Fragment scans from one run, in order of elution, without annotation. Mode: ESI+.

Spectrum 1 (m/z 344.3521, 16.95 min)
344.3517[100]
74.0601[23]

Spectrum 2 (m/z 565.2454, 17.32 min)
565.2464[100]
121.1015[15]
503.2441[15]
135.1166[12]
145.1006[9]
493.2569[8]
119.0855[7]

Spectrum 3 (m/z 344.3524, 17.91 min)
344.3513[100]
74.0599[28]

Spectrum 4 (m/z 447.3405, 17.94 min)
105.0699[100]
447.3396[86]
181.0789[13]
106.0732[8]
147.0909[6]

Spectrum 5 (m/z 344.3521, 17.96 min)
344.3519[100]
74.0602[27]

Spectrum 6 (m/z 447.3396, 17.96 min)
105.0699[100]
447.3392[93]
181.0798[12]
106.0732[9]
147.0921[5]

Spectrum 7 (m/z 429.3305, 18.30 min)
105.0702[100]
429.3289[79]
106.0726[5]

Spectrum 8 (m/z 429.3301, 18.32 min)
105.0701[100]
429.3291[88]
106.0735[8]
79.0541[6]
103.0549[4]

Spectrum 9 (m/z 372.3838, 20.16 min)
372.3834[100]
74.0602[25]

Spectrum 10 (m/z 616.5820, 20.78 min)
616.5792[100]
105.0693[6]
276.2690[5]

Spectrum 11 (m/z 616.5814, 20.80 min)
616.5801[100]
105.0698[6]
276.2694[4]

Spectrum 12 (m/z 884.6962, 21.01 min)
884.6990[100]
104.1076[63]
132.1029[19]
178.1074[4]

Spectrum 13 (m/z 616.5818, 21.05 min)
616.5823[100]
105.0702[5]

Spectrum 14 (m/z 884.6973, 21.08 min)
884.6977[100]
104.1072[52]
132.1022[14]
105.1099[3]

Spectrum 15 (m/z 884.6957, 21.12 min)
884.6932[100]
104.1072[46]
132.1016[20]
105.1109[4]

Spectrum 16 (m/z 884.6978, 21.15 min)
884.6939[100]
104.1071[51]
132.1021[16]
178.1081[3]

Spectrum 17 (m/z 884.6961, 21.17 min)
884.6945[100]
104.1068[48]
132.1014[16]
178.1081[3]
105.1102[2]

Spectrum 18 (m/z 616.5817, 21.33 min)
616.5807[100]
105.0700[5]

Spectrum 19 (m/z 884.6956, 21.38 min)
884.6947[100]
104.1072[50]
132.1020[16]
591.2582[8]
86.0963[3]

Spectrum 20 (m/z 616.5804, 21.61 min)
616.5806[100]
105.0703[5]

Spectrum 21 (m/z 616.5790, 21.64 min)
616.5811[100]
104.1067[7]
105.0702[5]

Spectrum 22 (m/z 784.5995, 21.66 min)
184.0735[100]
784.6027[24]
185.0771[6]
782.6011[6]
236.1496[5]
86.0969[4]
498.3787[4]

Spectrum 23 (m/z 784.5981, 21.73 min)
184.0729[100]
784.6006[24]
236.1491[6]
185.0763[6]
782.6041[5]
86.0966[4]
782.5696[4]
124.9996[3]

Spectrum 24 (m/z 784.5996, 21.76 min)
184.0727[100]
784.6024[30]
236.1497[7]
782.6010[6]
185.0765[5]
500.3935[4]
86.0966[3]
522.3776[3]

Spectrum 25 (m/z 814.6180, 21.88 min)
814.6160[100]
184.0731[25]
276.2692[6]
811.6093[5]
185.0760[5]
812.6118[4]
794.6490[3]
104.1064[3]
86.0968[2]
486.3782[2]
146.9817[2]
192.1229[2]
277.2728[1]

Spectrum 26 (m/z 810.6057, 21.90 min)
184.0729[100]
810.6051[28]
185.0759[5]
808.5879[4]
86.0964[4]
522.3782[3]
236.1498[3]

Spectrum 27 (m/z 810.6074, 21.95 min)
184.0732[100]
810.6047[23]
185.0763[6]
808.5825[5]
522.3797[4]
86.0966[3]
236.1504[3]

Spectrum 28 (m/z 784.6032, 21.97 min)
184.0733[100]
784.6048[25]
236.1494[6]
782.6042[5]
185.0764[5]
500.3956[5]
124.9997[4]
86.0967[4]

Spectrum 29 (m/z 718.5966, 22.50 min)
718.5942[100]
460.3986[88]
461.4023[22]
184.0730[12]
144.1015[5]
162.1124[5]
462.4039[3]

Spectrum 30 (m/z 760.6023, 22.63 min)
184.0730[100]
760.6019[51]
236.1493[16]
758.5734[13]
758.6223[12]
500.3925[8]
498.3767[7]
185.0773[5]
496.3640[4]
86.0965[4]

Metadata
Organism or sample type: Orbicella faveolata
MS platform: impact II
Preparation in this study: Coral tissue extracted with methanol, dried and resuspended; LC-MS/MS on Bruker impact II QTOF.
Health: healthy (SCTLD absent)
Material: coral tissue extract
Time: Winter
Setting: Sand
Project: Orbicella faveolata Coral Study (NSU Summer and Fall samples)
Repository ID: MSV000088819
